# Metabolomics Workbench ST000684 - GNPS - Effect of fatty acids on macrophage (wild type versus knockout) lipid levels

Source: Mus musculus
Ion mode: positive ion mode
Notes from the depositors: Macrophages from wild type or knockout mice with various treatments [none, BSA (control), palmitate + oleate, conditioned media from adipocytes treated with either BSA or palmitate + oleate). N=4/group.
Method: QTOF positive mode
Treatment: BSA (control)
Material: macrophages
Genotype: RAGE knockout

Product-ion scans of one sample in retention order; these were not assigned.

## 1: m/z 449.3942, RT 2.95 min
59.062	100
88.112	4
171.149	2
366.214	2
376.325	3
414.316	5
431.380	4
449.392	77

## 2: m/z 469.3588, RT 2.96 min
59.062	8
88.115	4
89.061	6
133.085	12
134.089	3
177.110	4
178.118	3
283.176	10
284.162	4
284.181	4
313.307	5
340.209	8
409.269	20
416.324	4
451.273	4
451.310	3
452.331	8
452.367	5
459.277	4
460.848	50
461.350	6
469.363	100

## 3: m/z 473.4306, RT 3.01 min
59.062	24
88.112	89
301.134	4
391.364	2
413.277	9
413.302	2
413.337	6
415.280	5
438.357	3
438.385	5
455.368	3
456.343	2
456.363	2
471.928	2
473.428	100

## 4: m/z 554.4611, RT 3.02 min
104.106	6
184.073	6
207.032	13
223.062	28
266.998	16
281.051	22
297.084	7
327.197	5
355.072	65
371.102	100
372.103	3
429.099	3
494.240	4
519.136	6
519.372	3
519.446	5
536.426	3
536.445	4
537.159	10
537.373	3
537.415	6
537.441	12

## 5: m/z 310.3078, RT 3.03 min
84.078	5
85.066	4
88.117	6
149.021	14
155.118	3
167.078	4
167.114	4
191.068	4
228.226	5
237.116	5
250.176	16
251.142	3
251.168	3
265.182	5
279.172	5
292.208	4
292.247	4
293.156	3
293.168	10
293.182	20
293.261	9
310.311	100

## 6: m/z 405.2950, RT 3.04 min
59.063	4
84.085	2
123.110	1
127.071	3
195.113	2
222.874	1
279.225	1
301.141	1
322.219	3
364.247	4
364.316	3
369.303	1
370.259	1
387.326	19
387.359	2
405.299	100

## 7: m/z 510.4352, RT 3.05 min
57.075	1
59.059	2
89.060	2
133.083	6
177.104	1
177.117	4
184.074	3
283.176	8
299.297	1
371.314	1
428.339	2
475.330	2
475.413	2
492.335	3
493.339	3
493.410	58
510.435	100

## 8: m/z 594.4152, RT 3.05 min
89.057	1
125.000	2
184.071	31
184.099	1
301.148	1
316.194	1
394.315	1
426.884	1
453.347	1
536.305	2
594.408	100

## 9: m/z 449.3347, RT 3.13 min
59.062	30
104.991	5
171.147	1
307.249	2
315.227	3
367.282	65
389.260	19
431.361	2
449.336	100

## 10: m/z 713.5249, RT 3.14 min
59.063	2
367.282	63
368.286	100
369.289	64
426.323	4
653.544	13
678.560	3
696.492	2

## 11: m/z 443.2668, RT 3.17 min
123.116	4
256.261	10
309.209	34
322.315	4
323.225	100
378.375	2
383.248	25
425.372	31
443.267	56

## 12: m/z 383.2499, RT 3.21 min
301.142	9
323.225	100
324.230	3
365.318	3
383.254	43

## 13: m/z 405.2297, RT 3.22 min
59.062	2
237.231	7
323.225	81
345.216	9
363.210	4
364.253	15
370.286	3
387.318	4
405.225	100

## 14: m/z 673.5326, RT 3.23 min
329.241	100
367.282	17
389.263	6
399.240	4
400.243	3
468.370	3
484.371	2
613.506	17
638.475	8
673.530	98

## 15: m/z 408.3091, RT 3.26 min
71.086	3
81.019	4
81.071	3
113.132	3
121.101	2
136.041	7
149.022	100
149.132	2
167.032	13
195.123	5
206.150	3
220.167	4
221.173	26
250.176	29
261.148	3
266.172	9
279.159	10
362.304	8
391.283	64
391.340	4

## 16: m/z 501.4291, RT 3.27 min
59.063	30
111.090	24
301.146	14
323.222	75
339.284	19
381.182	100
381.269	16
382.266	16
383.252	15
405.236	20
413.267	14
434.353	16
441.138	11
441.209	12
441.236	14
441.301	50
441.333	19
443.279	11
448.404	15
465.246	11
466.394	12
484.418	19

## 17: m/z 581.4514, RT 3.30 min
59.062	11
191.121	1
223.123	1
251.184	1
280.166	1
301.139	15
302.144	20
302.174	2
303.146	17
418.350	1
494.249	1
519.262	1
521.212	2
521.241	1
521.261	3
521.388	1
579.574	1
581.451	100

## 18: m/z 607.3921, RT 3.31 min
59.062	9
301.139	100
323.225	9
324.319	10
329.166	33
329.244	54
393.295	18
399.326	9
431.332	9
443.270	14
545.239	13
545.268	15
547.212	10
547.252	11
547.262	30
549.314	13
549.351	20
563.260	34
572.428	18
575.426	13
589.464	13
590.440	11

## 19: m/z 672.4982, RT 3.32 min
184.075	3
227.128	6
282.209	1
301.140	7
302.146	3
341.303	2
381.221	4
381.236	2
393.300	36
394.300	50
399.240	13
467.372	9
483.366	9
509.414	2
531.408	6
574.507	1
612.253	1
637.466	19
655.460	3
670.282	1
672.501	100

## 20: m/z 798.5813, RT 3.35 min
113.131	2
149.022	17
167.033	5
184.073	2
261.148	3
279.159	8
391.282	100
408.293	34
413.269	2
762.517	3
780.507	5
780.530	3

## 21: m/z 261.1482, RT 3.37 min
98.975	100
99.979	32
107.076	24
140.002	48
141.006	23
158.994	31
159.031	23
159.903	4
159.997	42
160.017	8
160.032	17
160.037	27
174.112	16
201.067	9
208.173	18
220.053	5
226.177	34
244.139	19
261.149	10

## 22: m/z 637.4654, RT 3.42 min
89.060	3
131.070	1
133.085	4
177.112	3
199.126	1
221.138	1
265.161	1
309.188	1
341.339	1
353.219	1
359.366	1
385.369	1
441.263	1
494.295	1
502.810	1
577.369	1
619.434	1
620.464	1
628.955	15
629.458	5
635.419	1
637.467	100

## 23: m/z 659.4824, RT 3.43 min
89.060	2
133.085	4
177.111	3
199.124	1
221.137	2
265.164	1
301.142	1
309.189	1
341.338	1
377.800	1
381.299	1
385.366	1
599.260	1
635.386	1
650.965	12
651.472	4
657.360	1
659.479	100

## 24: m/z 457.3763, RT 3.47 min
59.062	34
88.117	3
155.034	10
173.044	15
198.990	2
285.162	8
285.182	3
301.140	2
323.222	18
323.237	8
337.238	2
397.290	100
408.346	3
416.281	10
421.356	4
422.275	3
422.368	8
423.243	3
439.297	3
440.259	5
440.290	5
440.378	2

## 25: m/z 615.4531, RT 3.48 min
89.060	3
133.085	6
155.099	1
177.111	4
199.126	1
221.137	2
243.148	1
265.161	1
295.690	1
297.318	1
309.188	1
341.344	1
353.210	1
472.289	1
480.803	2
562.910	1
584.927	1
598.445	1
606.942	16
607.443	5
613.492	1
615.455	100

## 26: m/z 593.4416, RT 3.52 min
89.060	3
117.091	1
133.085	6
177.111	4
199.122	1
221.138	2
243.151	1
265.165	1
309.191	1
341.346	2
353.216	1
355.794	1
377.804	1
385.365	1
450.281	2
458.784	2
535.337	1
576.416	1
584.928	18
585.432	7
591.360	1
593.440	100

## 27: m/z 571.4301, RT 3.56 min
89.060	4
133.084	6
177.111	4
199.124	1
221.137	2
265.163	1
301.144	1
309.188	1
341.342	1
353.211	1
385.362	1
397.237	1
413.270	3
428.262	2
436.776	3
503.309	1
554.405	1
562.916	23
563.418	7
564.349	1
569.605	1
571.425	100

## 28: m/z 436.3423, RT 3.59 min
71.087	2
113.132	1
149.022	29
157.101	2
167.033	6
175.110	2
189.128	1
239.176	2
253.193	1
261.148	2
279.158	6
325.288	2
341.322	1
355.333	2
365.319	26
377.127	4
383.329	45
391.285	37
401.342	37
418.351	1
419.357	51
436.345	100

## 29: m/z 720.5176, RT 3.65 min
149.022	4
167.032	1
184.072	17
205.085	3
279.162	1
313.143	17
330.157	1
330.174	2
366.201	2
391.286	10
439.381	3
464.169	2
478.334	2
494.334	2
576.306	3
590.452	1
605.554	12
660.356	2
660.391	6
685.490	2
702.489	2
720.518	100

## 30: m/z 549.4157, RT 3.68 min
89.061	4
97.101	2
133.085	9
177.112	5
204.979	3
221.131	2
243.153	1
271.116	2
271.141	2
297.309	2
309.182	2
317.101	11
347.271	2
384.353	4
406.250	4
459.283	2
489.247	23
489.297	2
532.405	4
540.899	30
541.400	9
549.416	100

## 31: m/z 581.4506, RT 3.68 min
59.061	12
88.115	1
180.978	4
191.151	2
301.140	10
302.140	9
303.147	6
303.172	1
423.306	4
423.334	6
521.283	3
523.326	1
547.762	2
581.451	100

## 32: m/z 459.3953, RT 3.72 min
59.062	50
69.047	6
88.113	4
145.100	1
175.018	1
301.132	4
301.148	5
376.185	2
381.310	2
398.981	2
399.296	1
399.328	4
401.354	1
410.329	4
424.358	3
442.275	4
442.390	2
459.394	100

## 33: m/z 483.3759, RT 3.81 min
59.062	3
89.061	5
133.086	7
177.110	3
199.124	1
221.138	2
243.149	2
270.279	7
309.192	1
340.208	5
348.719	1
415.259	1
423.275	1
423.325	12
433.378	2
442.339	6
459.281	3
465.331	2
466.353	5
474.861	34
475.360	3
483.374	100

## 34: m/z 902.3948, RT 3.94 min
649.210	4
689.242	5
767.287	11
807.320	9
885.365	100
886.366	6
902.392	11

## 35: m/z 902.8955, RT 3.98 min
649.211	3
650.215	3
689.242	3
690.247	3
767.291	8
768.293	10
807.322	5
808.324	8
885.366	68
886.369	100
887.369	6
902.897	4

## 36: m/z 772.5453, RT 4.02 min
89.061	7
133.085	9
177.114	9
184.072	50
257.192	8
341.346	11
364.264	26
373.228	9
409.255	7
453.203	7
531.410	10
613.476	22
613.505	7
631.489	11
631.516	17
654.415	18
736.472	13
736.503	9
754.520	100
755.581	67
755.614	24
770.080	8

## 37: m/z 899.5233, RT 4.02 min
617.532	4
639.498	11
839.520	10
863.653	5
881.598	6
882.574	5
885.372	15
887.323	12
890.355	8
891.313	2
891.368	100
891.427	12
892.380	54
893.384	5
894.358	3
896.462	3
899.528	27

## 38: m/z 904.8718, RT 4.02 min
691.242	2
767.285	2
769.298	5
770.299	4
809.327	4
810.333	4
885.369	28
886.372	11
887.376	44
888.378	100
889.380	2
904.873	8

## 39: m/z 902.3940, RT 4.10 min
649.212	3
689.244	4
767.290	10
807.322	8
885.368	100
886.370	4
902.395	11

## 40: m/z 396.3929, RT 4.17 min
59.062	100
118.123	2
133.097	3
151.031	2
256.261	2
284.171	5
295.183	2
295.205	6
338.347	4
354.984	2
361.344	2
378.354	2
379.274	9
379.324	6
379.366	5
396.396	91

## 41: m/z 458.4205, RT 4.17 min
59.065	3
88.112	70
286.174	3
315.175	3
317.279	3
377.301	3
391.351	7
397.304	3
398.265	3
398.296	23
399.321	3
405.379	4
409.344	6
409.369	3
423.313	4
423.361	6
423.378	9
423.401	4
441.328	12
441.366	11
441.400	3
458.416	100

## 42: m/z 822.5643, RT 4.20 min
184.072	12
639.495	2
663.513	1
681.508	1
804.552	41
822.557	100

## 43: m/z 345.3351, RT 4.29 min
57.034	9
75.048	9
93.054	13
152.057	4
153.068	7
155.028	6
155.035	7
166.167	6
181.017	27
216.031	12
229.108	11
259.224	6
262.980	21
277.221	8
285.168	66
303.159	8
327.074	7
328.081	100
328.144	13
328.194	22
328.278	15
345.334	43

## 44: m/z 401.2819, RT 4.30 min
59.062	6
88.113	8
147.107	3
175.110	4
189.158	2
199.153	2
215.143	2
229.156	3
239.175	2
239.194	2
253.202	2
257.184	3
271.197	3
275.204	3
325.299	2
329.276	2
341.099	6
359.216	2
365.346	2
383.332	23
384.355	7
401.282	100

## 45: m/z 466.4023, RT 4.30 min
69.075	6
74.100	10
75.100	9
88.113	55
173.096	4
302.155	8
303.978	8
312.314	6
379.304	20
406.358	18
425.338	100
448.368	7
449.377	9
449.429	7
449.452	9

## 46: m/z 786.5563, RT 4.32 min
184.072	12
285.241	2
286.243	3
337.269	1
379.293	1
385.278	3
386.259	1
386.277	3
387.277	3
413.277	1
449.345	1
601.505	3
601.530	2
617.315	1
627.500	2
645.528	1
751.478	1
768.553	28
769.469	1
769.493	2
769.532	1
786.551	100

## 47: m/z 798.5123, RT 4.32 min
113.130	2
149.022	18
167.033	7
184.072	21
261.145	4
279.158	7
391.282	100
407.250	2
408.310	3
615.493	7
639.491	4
657.504	3
739.487	7
780.551	57

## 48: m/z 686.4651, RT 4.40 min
113.133	2
149.022	31
167.034	7
184.071	9
205.086	8
261.148	4
279.159	33
391.283	100
408.306	4
686.473	59

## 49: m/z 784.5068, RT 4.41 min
184.072	33
285.240	43
309.245	23
339.287	6
361.269	19
385.272	31
394.300	11
403.280	11
413.266	8
414.272	12
421.294	13
505.455	6
505.476	15
506.473	27
577.509	6
599.505	12
625.515	13
643.526	100
725.455	6
749.456	9
766.537	98
767.484	27

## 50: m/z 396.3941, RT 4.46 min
59.063	100
284.168	2
338.340	6
351.352	5
379.342	2
396.394	86

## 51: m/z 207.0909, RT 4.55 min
59.051	25
64.981	35
73.063	37
108.086	6
131.106	7
131.113	21
148.115	100
151.036	63
165.071	24
165.100	66
165.137	16
189.120	17
189.164	8
190.077	8
190.116	8

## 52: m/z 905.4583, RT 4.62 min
367.194	2
503.188	37
503.466	1
515.423	1
515.462	9
515.494	1
521.206	4
645.515	1
820.536	1
845.481	1
845.505	2
847.562	2
888.326	1
888.394	5
902.583	1
905.464	100

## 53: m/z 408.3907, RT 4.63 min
71.087	3
113.132	3
149.023	100
167.033	15
261.148	3
279.159	11
391.284	67
408.387	6

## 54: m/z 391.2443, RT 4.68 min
71.087	3
113.133	3
121.028	2
149.022	100
167.033	13
261.148	2
279.158	8

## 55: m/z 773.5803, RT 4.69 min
184.071	2
413.259	1
589.463	1
590.511	21
714.430	1
714.500	26
755.522	1
773.570	100

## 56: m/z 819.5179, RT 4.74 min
184.071	3
269.236	1
337.274	43
361.274	25
385.274	25
429.240	5
636.492	3
647.500	3
678.486	2
743.582	1
760.468	8
761.534	3
761.569	3
761.605	2
783.517	2
801.518	9
801.588	2
802.517	2
819.524	100

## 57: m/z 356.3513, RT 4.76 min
69.070	1
86.059	2
88.112	1
97.101	2
100.077	1
100.111	2
111.117	1
150.033	1
227.132	4
239.144	4
253.151	2
283.264	14
304.307	2
321.317	3
322.318	6
338.343	46
339.229	1
339.245	1
339.345	32
356.353	100

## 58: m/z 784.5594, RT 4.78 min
184.071	8
339.288	1
364.258	1
366.321	1
383.338	1
384.337	1
385.336	1
403.282	1
421.286	1
595.474	1
601.507	1
601.539	1
625.517	5
643.531	16
666.454	1
725.456	1
725.498	1
726.503	15
741.542	1
766.562	18
767.546	1
784.553	100

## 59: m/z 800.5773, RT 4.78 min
184.071	11
391.285	1
392.288	1
393.290	1
559.430	1
617.505	1
623.499	1
641.510	2
659.522	1
682.441	2
741.516	1
764.516	1
782.561	16
798.002	1
800.573	100

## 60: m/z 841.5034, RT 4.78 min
184.072	13
337.269	2
359.260	2
361.270	1
383.253	2
407.255	2
413.262	1
457.233	6
481.230	9
505.229	7
517.475	2
656.523	1
656.556	2
656.599	1
782.478	1
782.516	1
783.499	1
823.522	3
823.565	1
823.606	2
823.631	1
841.503	100

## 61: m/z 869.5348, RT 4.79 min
184.071	4
313.255	2
385.272	61
387.288	86
517.478	2
697.523	5
810.512	2
811.586	4
851.515	8
869.540	100

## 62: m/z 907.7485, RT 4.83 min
503.189	7
505.202	7
517.470	100
647.507	4
822.555	2
849.585	3
907.737	6

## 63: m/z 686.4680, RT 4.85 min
113.130	2
149.021	25
167.032	6
184.069	3
205.082	7
261.150	2
279.158	24
391.281	65
408.307	2
481.420	4
503.403	5
545.443	2
627.405	7
651.481	2
669.438	2
686.476	100
